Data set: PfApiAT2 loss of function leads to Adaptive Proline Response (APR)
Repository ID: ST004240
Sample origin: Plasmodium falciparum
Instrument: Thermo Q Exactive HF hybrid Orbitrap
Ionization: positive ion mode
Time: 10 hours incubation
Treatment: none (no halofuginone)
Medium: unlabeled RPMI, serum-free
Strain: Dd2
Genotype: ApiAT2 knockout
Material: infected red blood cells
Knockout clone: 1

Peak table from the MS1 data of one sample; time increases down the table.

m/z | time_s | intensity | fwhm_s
193.974 | 538 | 2.8e5 | 9
86.096 | 538 | 3.4e5 | 1
218.984 | 538 | 3.0e5 | 9
184.094 | 539 | 6.1e5 | 5
200.068 | 539 | 2.8e5 | 5
118.065 | 539 | 1.0e6 | 9
213.123 | 540 | 1.2e6 | 8
186.215 | 540 | 4.7e5 | 6
163.109 | 540 | 3.1e5 | 4
195.968 | 540 | 2.8e5 | 13
214.099 | 541 | 3.0e5 | 4
70.065 | 542 | 2.8e5 | 7
214.100 | 542 | 3.5e5 | 1
124.087 | 542 | 1.2e6 | 2
189.135 | 542 | 6.6e5 | 3
167.013 | 543 | 3.0e6 | 13
118.082 | 543 | 4.3e5 | 2
140.961 | 544 | 3.0e6 | 2
141.958 | 544 | 2.1e6 | 2
184.986 | 544 | 2.0e6 | 2
181.988 | 544 | 2.0e6 | 2
182.985 | 544 | 1.5e6 | 2
143.959 | 544 | 1.3e6 | 2
158.972 | 544 | 9.2e5 | 2
186.981 | 544 | 8.4e5 | 2
159.969 | 544 | 7.3e5 | 2
139.988 | 544 | 7.1e5 | 2
161.969 | 544 | 6.6e5 | 2
130.933 | 544 | 5.5e5 | 1
140.996 | 544 | 5.3e5 | 2
171.959 | 544 | 4.6e5 | 1
174.957 | 544 | 4.2e5 | 1
117.103 | 544 | 4.0e5 | 2
145.954 | 544 | 3.9e5 | 2
120.102 | 544 | 3.8e5 | 2
87.092 | 544 | 3.6e5 | 2
152.070 | 544 | 3.4e5 | 2
90.091 | 544 | 3.2e5 | 3
500.838 | 544 | 2.9e5 | 1
133.930 | 544 | 2.9e5 | 1
86.096 | 544 | 5.3e5 | 2
172.956 | 544 | 4.6e5 | 1
121.966 | 544 | 3.9e5 | 5
485.199 | 544 | 3.3e5 | 11
186.230 | 545 | 5.0e5 | 17
102.128 | 545 | 1.9e6 | 10
124.087 | 545 | 1.3e6 | 15
118.082 | 545 | 7.9e5 | 2
116.071 | 546 | 1.8e6 | 3
186.214 | 546 | 5.0e5 | 3
270.144 | 546 | 2.9e5 | 4
139.098 | 547 | 3.3e5 | 4
235.165 | 547 | 1.0e6 | 3
214.078 | 547 | 4.1e5 | 4
309.137 | 548 | 7.9e5 | 5
143.154 | 548 | 3.1e5 | 72
104.107 | 548 | 2.4e6 | 3
186.213 | 548 | 5.5e5 | 14
303.300 | 548 | 5.3e5 | 3
188.074 | 548 | 5.2e5 | 4
163.133 | 548 | 2.0e6 | 112
116.071 | 548 | 1.7e6 | 4
177.134 | 549 | 3.7e6 | 5
273.121 | 549 | 3.5e5 | 3
158.040 | 549 | 3.1e5 | 5
164.008 | 549 | 3.0e5 | 18
142.026 | 549 | 1.7e6 | 25
265.177 | 549 | 1.1e6 | 13
187.218 | 549 | 2.7e5 | 8
104.107 | 549 | 2.0e6 | 2
214.099 | 550 | 3.0e5 | 3
186.213 | 550 | 5.2e5 | 2
72.081 | 550 | 3.3e5 | 6
255.145 | 550 | 3.0e5 | 4
214.079 | 550 | 3.7e5 | 8
131.118 | 552 | 1.3e6 | 4
118.066 | 552 | 7.4e5 | 2
102.128 | 553 | 1.7e6 | 5
214.099 | 553 | 3.3e5 | 5
186.213 | 554 | 5.0e5 | 4
116.071 | 554 | 2.0e6 | 5
375.223 | 554 | 1.5e6 | 5
186.230 | 555 | 5.0e5 | 23
127.123 | 555 | 3.1e5 | 7
187.218 | 556 | 2.7e5 | 10
214.100 | 557 | 3.0e5 | 3
146.165 | 557 | 2.5e6 | 16
292.197 | 557 | 2.3e6 | 5
84.960 | 557 | 1.2e6 | 10
158.092 | 557 | 7.4e5 | 2
186.213 | 557 | 5.3e5 | 9
335.063 | 557 | 3.3e5 | 10
129.139 | 557 | 2.9e5 | 19
70.065 | 558 | 4.2e5 | 5
130.097 | 558 | 7.7e5 | 2
116.071 | 558 | 2.7e6 | 2
157.170 | 558 | 9.0e5 | 3
179.090 | 558 | 3.6e5 | 5
213.075 | 559 | 5.6e5 | 6
219.082 | 559 | 3.4e5 | 5
197.101 | 559 | 3.0e6 | 5
176.116 | 559 | 2.5e6 | 6
130.097 | 559 | 1.1e6 | 3
131.129 | 559 | 6.4e5 | 4
350.234 | 559 | 5.0e5 | 4
158.092 | 559 | 1.2e6 | 5
70.065 | 559 | 3.7e5 | 2
214.099 | 559 | 3.2e5 | 3
371.212 | 560 | 6.7e5 | 4
259.071 | 560 | 3.1e5 | 4
349.230 | 560 | 3.2e6 | 5
72.081 | 560 | 2.8e5 | 5
123.056 | 560 | 2.0e6 | 3
157.108 | 560 | 3.8e5 | 3
186.213 | 561 | 5.2e5 | 13
214.079 | 561 | 4.3e5 | 13
123.056 | 561 | 2.1e6 | 1
214.099 | 561 | 3.2e5 | 5
146.165 | 562 | 2.1e6 | 4
200.128 | 562 | 5.1e5 | 5
72.081 | 562 | 3.0e5 | 2
132.102 | 563 | 1.2e6 | 4
144.095 | 563 | 6.0e5 | 3
319.217 | 563 | 6.5e5 | 5
332.561 | 563 | 1.0e6 | 7
175.113 | 564 | 4.0e5 | 2
182.058 | 564 | 5.8e5 | 5
147.076 | 564 | 3.9e5 | 6
686.096 | 564 | 3.0e5 | 8
166.084 | 564 | 1.6e6 | 4
203.150 | 564 | 1.3e6 | 4
309.178 | 564 | 5.8e5 | 3
664.116 | 565 | 3.0e6 | 7
124.087 | 565 | 9.7e5 | 13
84.960 | 565 | 1.0e6 | 12
70.065 | 565 | 4.9e5 | 2
214.079 | 565 | 4.1e5 | 7
216.096 | 565 | 3.1e5 | 16
102.128 | 566 | 1.9e6 | 20
110.071 | 566 | 1.5e6 | 2
89.107 | 566 | 1.1e6 | 1
118.065 | 566 | 9.1e5 | 31
251.096 | 566 | 3.9e5 | 4
511.761 | 566 | 3.6e5 | 3
146.165 | 566 | 2.3e6 | 2
115.087 | 566 | 1.8e6 | 2
70.065 | 566 | 7.7e5 | 2
214.100 | 566 | 3.3e5 | 2
86.096 | 566 | 8.7e5 | 2
110.071 | 567 | 1.7e6 | 4
129.139 | 567 | 2.8e5 | 5
146.165 | 567 | 2.4e6 | 2
70.065 | 567 | 6.4e5 | 4
186.214 | 567 | 4.4e5 | 9
214.079 | 568 | 3.5e5 | 8
159.969 | 568 | 7.4e5 | 4
186.214 | 568 | 4.6e5 | 5
87.092 | 568 | 4.1e5 | 2
158.972 | 568 | 1.1e6 | 3
146.980 | 568 | 8.0e5 | 4
161.969 | 568 | 6.2e5 | 3
140.996 | 568 | 5.9e5 | 3
130.933 | 568 | 5.5e5 | 2
145.954 | 568 | 4.3e5 | 3
152.070 | 568 | 3.6e5 | 2
500.838 | 568 | 3.5e5 | 2
120.102 | 568 | 3.0e5 | 2
142.991 | 568 | 2.8e5 | 2
123.056 | 569 | 3.6e6 | 3
140.961 | 569 | 3.2e6 | 2
181.988 | 569 | 2.5e6 | 3
141.958 | 569 | 2.1e6 | 3
184.986 | 569 | 2.1e6 | 3
182.985 | 569 | 1.8e6 | 3
144.982 | 569 | 1.8e6 | 3
103.123 | 569 | 1.4e6 | 2
139.988 | 569 | 6.3e5 | 2
171.959 | 569 | 5.9e5 | 2
174.957 | 569 | 5.0e5 | 2
172.956 | 569 | 4.5e5 | 2
117.102 | 569 | 3.7e5 | 2
131.930 | 569 | 2.8e5 | 2
90.091 | 569 | 3.0e5 | 4
86.096 | 570 | 3.6e6 | 1
103.123 | 571 | 2.3e6 | 3
125.986 | 571 | 2.0e6 | 8
110.071 | 571 | 2.1e6 | 2
227.114 | 571 | 1.2e6 | 4
129.102 | 571 | 8.0e5 | 1
214.098 | 571 | 3.5e5 | 3
118.086 | 572 | 3.6e6 | 1
417.197 | 572 | 1.5e6 | 6
146.165 | 572 | 3.4e6 | 8
178.059 | 572 | 2.4e6 | 5
86.096 | 572 | 3.1e6 | 1
110.071 | 572 | 2.3e6 | 4
194.033 | 572 | 5.4e5 | 5
145.133 | 572 | 3.4e5 | 4
186.215 | 572 | 3.3e5 | 1
73.084 | 573 | 2.9e6 | 5
170.098 | 573 | 3.8e5 | 3
215.088 | 573 | 3.2e5 | 20
101.107 | 573 | 2.9e5 | 3
191.077 | 573 | 9.7e5 | 5
185.069 | 573 | 2.9e5 | 4
255.145 | 573 | 1.3e6 | 4
203.223 | 573 | 2.9e5 | 7
129.102 | 574 | 2.9e6 | 2
347.121 | 574 | 1.1e6 | 5
148.110 | 574 | 9.1e5 | 4
72.082 | 574 | 8.5e5 | 2
231.065 | 574 | 6.3e5 | 5
72.083 | 574 | 4.1e5 | 2
118.087 | 574 | 2.9e6 | 2
331.147 | 574 | 2.3e6 | 5
253.634 | 575 | 3.7e5 | 3
186.213 | 575 | 4.5e5 | 6
214.080 | 575 | 3.6e5 | 8
268.163 | 575 | 5.4e5 | 3
204.134 | 575 | 5.4e5 | 3
332.150 | 575 | 3.7e5 | 6
246.181 | 575 | 3.0e6 | 3
226.116 | 575 | 4.5e5 | 3
384.187 | 576 | 2.7e6 | 9
140.961 | 576 | 8.9e5 | 2
186.214 | 576 | 4.0e5 | 2
235.080 | 576 | 2.1e6 | 5
70.065 | 577 | 2.9e5 | 4
181.988 | 577 | 1.1e6 | 3
161.969 | 577 | 3.1e5 | 3
139.988 | 577 | 2.8e5 | 3
163.133 | 577 | 1.8e6 | 1
140.961 | 577 | 1.7e6 | 2
184.986 | 577 | 9.9e5 | 3
251.054 | 577 | 6.4e5 | 5
158.972 | 577 | 5.5e5 | 3
143.959 | 577 | 5.3e5 | 3
186.981 | 577 | 4.0e5 | 3
140.996 | 577 | 3.4e5 | 2
102.128 | 577 | 1.5e6 | 1
86.096 | 577 | 3.1e5 | 3
146.165 | 578 | 2.2e6 | 2
214.079 | 578 | 3.9e5 | 29
214.081 | 578 | 3.7e5 | 17
84.960 | 578 | 7.2e5 | 55
146.165 | 579 | 2.5e6 | 1
203.150 | 579 | 5.5e5 | 4
102.128 | 579 | 1.6e6 | 2
186.213 | 580 | 5.4e5 | 9
123.056 | 580 | 2.0e6 | 7
186.215 | 580 | 5.0e5 | 4
203.139 | 580 | 4.9e5 | 4
319.072 | 580 | 3.7e5 | 15
146.165 | 581 | 2.8e6 | 13
125.986 | 581 | 2.0e6 | 10
124.087 | 581 | 8.8e5 | 6
187.218 | 581 | 2.7e5 | 2
298.150 | 582 | 6.2e5 | 4
214.100 | 582 | 5.0e5 | 6
141.066 | 583 | 3.6e5 | 7
186.213 | 583 | 5.0e5 | 3
102.128 | 584 | 1.9e6 | 2
89.107 | 584 | 1.8e6 | 2
123.056 | 584 | 1.9e6 | 7
124.087 | 584 | 8.3e5 | 6
86.097 | 585 | 3.6e5 | 2
118.086 | 585 | 3.4e6 | 16
144.982 | 585 | 1.7e6 | 3
139.988 | 585 | 4.4e5 | 4
234.144 | 585 | 4.4e5 | 4
140.996 | 585 | 4.0e5 | 4
130.933 | 585 | 3.4e5 | 3
145.954 | 585 | 3.2e5 | 5
174.957 | 585 | 3.0e5 | 3
500.839 | 585 | 2.7e5 | 4
144.102 | 586 | 3.7e6 | 5
186.213 | 586 | 4.7e5 | 5
102.128 | 586 | 1.8e6 | 1
116.071 | 587 | 1.1e6 | 11
86.096 | 587 | 3.1e5 | 2
72.081 | 589 | 2.7e6 | 2
186.213 | 590 | 5.2e5 | 14
72.081 | 591 | 2.5e6 | 1
125.986 | 591 | 1.7e6 | 4
408.130 | 591 | 3.0e5 | 14
187.218 | 591 | 2.7e5 | 7
118.087 | 591 | 2.1e6 | 2
123.056 | 592 | 1.2e6 | 6
87.092 | 592 | 5.8e5 | 1
181.988 | 592 | 2.6e6 | 2
184.986 | 592 | 2.4e6 | 2
125.986 | 592 | 1.8e6 | 2
161.128 | 592 | 1.1e6 | 5
139.988 | 592 | 6.8e5 | 3
267.118 | 592 | 4.5e5 | 6
146.043 | 592 | 3.6e5 | 6
144.982 | 593 | 3.7e6 | 2
141.958 | 593 | 2.3e6 | 2
182.985 | 593 | 2.0e6 | 3
158.972 | 593 | 1.4e6 | 2
105.110 | 593 | 1.2e6 | 2
86.096 | 593 | 1.1e6 | 1
87.092 | 593 | 9.0e5 | 1
159.969 | 593 | 8.6e5 | 3
161.969 | 593 | 8.2e5 | 2
171.959 | 593 | 8.1e5 | 2
130.933 | 593 | 6.9e5 | 2
174.957 | 593 | 6.9e5 | 2
140.996 | 593 | 6.8e5 | 3
172.956 | 593 | 6.6e5 | 2
145.954 | 593 | 5.8e5 | 2
117.102 | 593 | 4.8e5 | 2
90.091 | 593 | 4.5e5 | 2
152.070 | 593 | 4.2e5 | 2
120.102 | 593 | 4.1e5 | 2
98.014 | 593 | 4.1e5 | 1
131.930 | 593 | 3.9e5 | 2
142.991 | 593 | 3.3e5 | 2
163.965 | 593 | 3.1e5 | 2
80.948 | 593 | 3.0e5 | 2
73.076 | 593 | 3.0e5 | 2
99.512 | 593 | 3.0e5 | 1
105.954 | 593 | 2.7e5 | 2
150.112 | 593 | 2.7e5 | 2
500.839 | 593 | 4.5e5 | 3
133.930 | 593 | 3.8e5 | 2
113.964 | 593 | 2.9e5 | 3
267.127 | 593 | 4.9e5 | 5
523.854 | 593 | 3.1e5 | 3
123.069 | 593 | 3.0e5 | 2
266.109 | 594 | 8.6e5 | 6
133.059 | 594 | 3.0e5 | 4
251.629 | 594 | 5.5e5 | 4
214.100 | 595 | 3.9e5 | 30
174.160 | 595 | 2.7e6 | 5
262.139 | 595 | 1.4e6 | 7
125.986 | 595 | 1.6e6 | 3
72.081 | 595 | 1.5e6 | 2
219.134 | 595 | 1.0e6 | 4
189.173 | 597 | 4.3e5 | 5
125.986 | 597 | 1.6e6 | 7
124.087 | 597 | 8.6e5 | 10
376.255 | 597 | 4.2e5 | 5
200.176 | 597 | 3.7e5 | 9
123.056 | 598 | 9.5e5 | 15
239.139 | 598 | 7.9e5 | 6
72.081 | 598 | 1.9e6 | 3
262.644 | 598 | 9.1e5 | 5
146.165 | 599 | 3.0e6 | 8
118.065 | 599 | 8.7e5 | 24
187.218 | 599 | 3.2e5 | 2
72.081 | 599 | 1.7e6 | 2
89.107 | 600 | 4.8e5 | 10
171.149 | 600 | 1.2e6 | 10
275.207 | 600 | 8.2e5 | 3
242.175 | 601 | 3.3e5 | 3
117.102 | 601 | 3.1e5 | 3
140.961 | 601 | 1.5e6 | 2
362.758 | 601 | 6.2e5 | 5
143.959 | 601 | 5.5e5 | 4
158.972 | 601 | 5.4e5 | 3
500.838 | 601 | 3.4e5 | 3
187.218 | 601 | 2.8e5 | 1
130.933 | 601 | 2.7e5 | 2
181.988 | 601 | 1.2e6 | 3
184.986 | 601 | 1.0e6 | 4
139.988 | 601 | 4.1e5 | 3
161.969 | 601 | 3.2e5 | 3
277.158 | 601 | 3.0e5 | 5
86.096 | 601 | 2.9e5 | 3
140.996 | 602 | 3.3e5 | 3
124.087 | 604 | 7.8e5 | 5
72.081 | 604 | 1.6e6 | 3
446.260 | 605 | 3.3e5 | 4
72.081 | 605 | 1.7e6 | 2
223.634 | 605 | 1.1e6 | 4
286.104 | 605 | 4.1e5 | 5
216.096 | 606 | 2.8e5 | 24
186.213 | 606 | 5.0e5 | 13
187.218 | 606 | 2.7e5 | 6
244.111 | 607 | 4.0e5 | 4
102.128 | 607 | 1.7e6 | 6
72.081 | 607 | 1.6e6 | 5
147.168 | 608 | 3.2e5 | 9
125.986 | 608 | 2.0e6 | 9
116.071 | 608 | 1.2e6 | 8
272.171 | 608 | 9.5e5 | 3
124.087 | 608 | 8.8e5 | 15
324.212 | 608 | 7.0e5 | 5
186.230 | 608 | 5.7e5 | 72
136.589 | 608 | 5.6e5 | 3
187.218 | 608 | 3.2e5 | 4
327.681 | 608 | 2.9e5 | 4
203.223 | 608 | 2.9e5 | 5
186.213 | 608 | 5.4e5 | 6
140.961 | 610 | 3.3e6 | 2
118.086 | 610 | 3.1e6 | 12
144.982 | 610 | 2.7e6 | 2
141.958 | 610 | 2.2e6 | 3
158.972 | 610 | 1.2e6 | 2
